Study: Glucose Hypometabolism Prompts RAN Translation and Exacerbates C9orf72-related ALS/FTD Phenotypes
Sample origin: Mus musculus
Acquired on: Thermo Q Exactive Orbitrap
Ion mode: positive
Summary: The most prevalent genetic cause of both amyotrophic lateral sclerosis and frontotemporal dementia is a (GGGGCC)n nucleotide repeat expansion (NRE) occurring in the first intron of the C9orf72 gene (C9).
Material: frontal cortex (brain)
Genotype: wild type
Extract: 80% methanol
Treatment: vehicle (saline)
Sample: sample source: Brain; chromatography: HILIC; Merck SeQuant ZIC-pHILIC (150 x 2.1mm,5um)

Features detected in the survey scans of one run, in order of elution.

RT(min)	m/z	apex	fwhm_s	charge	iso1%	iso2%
7.17	155.059	2.7e5	15	-	-	-
7.17	168.123	1.0e5	69	-	-	-
7.17	236.134	8.4e4	15	-	-	-
7.17	307.121	7.0e4	16	-	-	-
7.17	246.130	6.5e4	14	-	-	-
7.17	125.107	6.0e4	64	-	-	-
7.17	132.106	5.4e4	14	-	-	-
7.17	304.174	5.3e4	81	-	-	-
7.17	329.025	4.3e4	11	-	-	-
7.17	344.158	4.2e4	10	-	-	-
7.17	147.080	3.9e4	18	-	-	-
7.17	247.096	3.5e4	57	-	-	-
7.17	209.128	3.2e4	20	-	-	-
7.17	135.055	3.1e4	68	-	-	-
7.19	74.096	3.8e5	61	-	-	-
7.19	134.069	3.5e5	13	-	-	-
7.19	265.136	2.8e5	10	-	-	-
7.19	176.128	1.9e5	10	-	-	-
7.19	288.114	1.0e5	10	-	-	-
7.19	272.066	7.5e4	13	-	-	-
7.19	73.039	6.6e4	14	-	-	-
7.19	445.115	6.5e4	10	-	-	-
7.19	139.017	5.3e4	57	-	-	-
7.19	206.160	5.0e4	11	-	-	-
7.19	215.062	4.0e4	10	-	-	-
7.19	117.003	3.9e4	17	-	-	-
7.19	347.126	3.7e4	7	-	-	-
7.19	251.184	3.4e4	8	-	-	-
7.19	168.113	3.1e4	11	-	-	-
7.19	300.106	2.9e4	8	-	-	-
7.19	354.283	2.8e4	9	-	-	-
7.19	91.063	2.7e4	9	-	-	-
7.19	98.060	2.5e4	23	-	-	-
7.19	174.131	2.5e4	9	-	-	-
7.21	139.080	1.8e5	16	-	-	-
7.21	294.140	1.5e5	11	-	-	-
7.21	203.102	1.0e5	10	-	-	-
7.21	164.091	7.7e4	10	-	-	-
7.21	227.138	7.7e4	26	-	-	-
7.21	363.103	7.5e4	9	-	-	-
7.21	430.155	7.4e4	10	-	-	-
7.21	231.039	6.8e4	14	-	-	-
7.21	132.097	6.1e4	14	-	-	-
7.21	180.106	5.4e4	16	-	-	-
7.21	228.232	4.9e4	91	-	-	-
7.21	286.085	4.6e4	6	-	-	-
7.21	214.144	2.9e4	36	-	-	-
7.21	143.126	2.9e4	65	-	-	-
7.21	256.088	2.7e4	13	-	-	-
7.21	167.117	2.5e4	43	-	-	-
7.23	271.144	1.0e5	14	-	-	-
7.23	167.081	6.8e4	80	-	-	-
7.23	218.076	3.3e4	14	-	-	-
7.23	138.027	3.3e4	13	-	-	-
7.23	112.039	3.1e4	88	-	-	-
7.23	138.065	2.3e4	19	-	-	-
7.23	129.138	2.3e4	15	-	-	-
7.23	124.024	2.3e4	6	-	-	-
7.26	84.044	7.4e4	19	-	-	-
7.26	163.073	4.9e4	10	-	-	-
7.26	101.059	4.2e4	12	-	-	-
7.26	234.155	4.2e4	6	-	-	-
7.26	172.024	3.5e4	13	-	-	-
7.26	290.268	3.4e4	10	-	-	-
7.26	222.129	2.2e4	19	-	-	-
7.28	145.049	1.7e5	13	-	-	-
7.28	206.039	1.2e5	10	-	-	-
7.28	730.164	5.9e4	16	-	-	-
7.28	165.113	5.8e4	71	-	-	-
7.28	313.042	4.8e4	14	-	-	-
7.28	177.035	4.1e4	11	-	-	-
7.28	155.070	3.5e4	11	-	-	-
7.28	257.149	2.5e4	18	-	-	-
7.30	107.070	2.0e5	166	-	-	-
7.30	191.138	2.4e4	6	-	-	-
7.32	317.128	1.8e5	10	-	-	-
7.32	178.086	5.4e4	13	-	-	-
7.32	205.104	4.9e4	10	-	-	-
7.32	174.112	4.4e4	56	-	-	-
7.32	217.096	4.3e4	15	-	-	-
7.32	162.055	2.3e4	10	-	-	-
7.32	240.065	2.2e4	13	-	-	-
7.34	127.086	2.1e5	20	-	-	-
7.34	196.107	1.9e5	14	-	-	-
7.34	163.082	1.8e5	10	-	-	-
7.34	146.081	6.3e4	24	-	-	-
7.34	221.135	4.7e4	10	-	-	-
7.34	217.103	4.4e4	14	-	-	-
7.34	226.143	3.5e4	33	-	-	-
7.34	131.118	3.3e4	65	-	-	-
7.34	187.180	2.6e4	74	-	-	-
7.34	275.159	2.1e4	9	-	-	-
7.36	201.038	1.9e5	12	-	-	-
7.36	116.045	7.4e4	14	-	-	-
7.36	108.068	5.9e4	84	-	-	-
7.36	186.061	4.0e4	12	-	-	-
7.36	162.008	3.9e4	32	-	-	-
7.36	453.144	2.8e4	9	-	-	-
7.36	392.286	2.4e4	35	-	-	-
7.36	316.079	2.2e4	22	-	-	-
